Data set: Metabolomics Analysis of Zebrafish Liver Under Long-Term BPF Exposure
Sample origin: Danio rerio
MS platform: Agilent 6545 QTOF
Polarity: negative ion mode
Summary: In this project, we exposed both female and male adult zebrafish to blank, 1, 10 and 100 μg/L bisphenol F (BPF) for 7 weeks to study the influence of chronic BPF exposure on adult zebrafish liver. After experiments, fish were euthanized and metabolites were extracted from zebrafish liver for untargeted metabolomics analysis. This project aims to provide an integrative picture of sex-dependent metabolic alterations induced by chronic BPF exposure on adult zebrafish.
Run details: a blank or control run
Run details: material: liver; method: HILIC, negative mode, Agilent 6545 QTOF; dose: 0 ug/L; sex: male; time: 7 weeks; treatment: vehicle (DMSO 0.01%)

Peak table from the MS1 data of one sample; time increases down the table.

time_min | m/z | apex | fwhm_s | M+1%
2.42 | 101.0 | 3.7e2 | 23 | -
2.43 | 174.0 | 3.4e2 | 17 | -
2.43 | 150.0 | 2.6e2 | 23 | -
2.45 | 339.0 | 2.6e2 | 8 | -
2.46 | 335.9 | 3.4e2 | 11 | -
2.48 | 485.1 | 3.7e2 | 32 | -
2.51 | 265.1 | 3.4e2 | 4 | -
2.51 | 85.0 | 3.3e2 | 10 | -
2.53 | 414.9 | 2.8e2 | 9 | -
2.60 | 189.0 | 3.2e2 | 21 | -
2.68 | 147.0 | 3.8e2 | 5 | -
2.70 | 220.1 | 3.4e2 | 19 | -
2.70 | 339.9 | 3.3e2 | 6 | -
2.71 | 254.0 | 3.0e2 | 15 | -
2.75 | 101.0 | 4.0e2 | 32 | -
2.81 | 284.3 | 3.8e2 | 65 | -
2.85 | 448.0 | 4.1e2 | 9 | -
2.86 | 256.2 | 3.9e2 | 36 | -
2.90 | 432.1 | 2.6e2 | 6 | -
2.91 | 473.0 | 2.2e2 | 9 | -
2.96 | 150.0 | 2.7e2 | 8 | -
3.03 | 196.0 | 4.1e2 | 8 | -
3.09 | 183.0 | 2.8e2 | 20 | -
3.13 | 174.0 | 3.3e2 | 16 | -
3.13 | 256.2 | 3.3e2 | 18 | -
3.18 | 243.1 | 4.0e2 | 7 | -
3.18 | 238.1 | 3.4e2 | 17 | -
3.21 | 85.0 | 3.0e2 | 24 | -
3.24 | 256.2 | 3.6e2 | 11 | -
3.24 | 93.0 | 3.0e2 | 48 | -
3.24 | 239.1 | 2.4e2 | 8 | -
3.26 | 335.9 | 2.7e2 | 21 | -
3.31 | 198.0 | 3.1e2 | 11 | -
3.34 | 485.1 | 3.7e2 | 21 | -
3.38 | 101.0 | 3.4e2 | 5 | -
3.38 | 343.1 | 3.1e2 | 31 | -
3.39 | 400.1 | 3.2e2 | 9 | -
3.41 | 143.1 | 4.1e2 | 30 | -
3.51 | 359.0 | 3.4e2 | 13 | -
3.51 | 125.9 | 2.8e2 | 9 | -
3.56 | 85.0 | 3.3e2 | 14 | -
3.59 | 147.0 | 3.5e2 | 10 | -
3.63 | 85.0 | 4.0e2 | 11 | -
3.63 | 93.0 | 3.1e2 | 11 | -
3.63 | 140.1 | 2.4e2 | 9 | -
3.71 | 80.0 | 3.3e2 | 17 | -
3.77 | 352.1 | 2.3e2 | 5 | -
3.79 | 71.0 | 4.0e2 | 22 | -
3.87 | 87.0 | 4.0e2 | 11 | -
3.89 | 190.0 | 3.3e2 | 21 | -
3.89 | 356.1 | 3.1e2 | 9 | -
3.91 | 174.0 | 2.7e2 | 10 | -
3.92 | 215.1 | 4.0e2 | 40 | -
3.94 | 101.0 | 3.5e2 | 49 | -
3.94 | 254.0 | 3.5e2 | 20 | -
3.94 | 343.1 | 3.4e2 | 10 | -
3.94 | 140.1 | 2.5e2 | 19 | -
3.96 | 149.0 | 3.1e2 | 12 | -
3.97 | 145.0 | 4.2e2 | 4 | -
3.97 | 118.1 | 2.9e2 | 5 | -
3.99 | 101.1 | 2.9e2 | 15 | -
4.02 | 256.2 | 3.5e2 | 9 | -
4.06 | 134.1 | 3.5e2 | 6 | -
4.17 | 125.9 | 3.3e2 | 10 | -
4.19 | 144.1 | 3.4e2 | 5 | -
4.21 | 188.1 | 3.1e2 | 8 | -
4.21 | 136.0 | 3.1e2 | 5 | -
4.21 | 173.0 | 3.0e2 | 8 | -
4.22 | 343.1 | 3.8e2 | 6 | -
4.26 | 311.2 | 4.1e2 | 14 | -
4.26 | 154.9 | 3.9e2 | 20 | -
4.27 | 105.9 | 2.9e2 | 14 | -
4.29 | 258.9 | 3.2e2 | 18 | -
4.31 | 157.1 | 2.9e2 | 11 | -
4.45 | 272.9 | 3.8e2 | 8 | -
4.49 | 143.1 | 2.6e2 | 6 | -
4.49 | 157.1 | 2.6e2 | 7 | -
4.60 | 115.0 | 4.0e2 | 12 | -
4.60 | 123.9 | 3.3e2 | 17 | -
4.64 | 157.1 | 2.9e2 | 8 | -
4.67 | 136.0 | 3.3e2 | 10 | -
4.69 | 258.9 | 3.5e2 | 7 | -
4.77 | 169.9 | 3.6e2 | 5 | -
4.77 | 304.7 | 3.4e2 | 4 | -
4.77 | 306.7 | 3.2e2 | 4 | -
4.82 | 101.0 | 3.3e2 | 26 | -
4.85 | 293.0 | 3.7e2 | 43 | -
4.85 | 310.9 | 3.5e2 | 7 | -
4.85 | 128.0 | 3.2e2 | 5 | -
4.90 | 410.0 | 4.0e2 | 4 | -
4.95 | 87.0 | 3.4e2 | 25 | -
5.00 | 282.1 | 4.0e2 | 6 | -
5.00 | 180.0 | 3.3e2 | 7 | -
5.03 | 330.9 | 3.0e2 | 5 | -
5.12 | 133.0 | 4.0e2 | 18 | -
5.20 | 89.0 | 2.5e2 | 6 | -
5.22 | 101.0 | 3.3e2 | 48 | -
5.25 | 157.1 | 3.3e2 | 35 | -
5.27 | 325.2 | 2.7e2 | 16 | -
5.30 | 89.0 | 2.8e2 | 9 | -
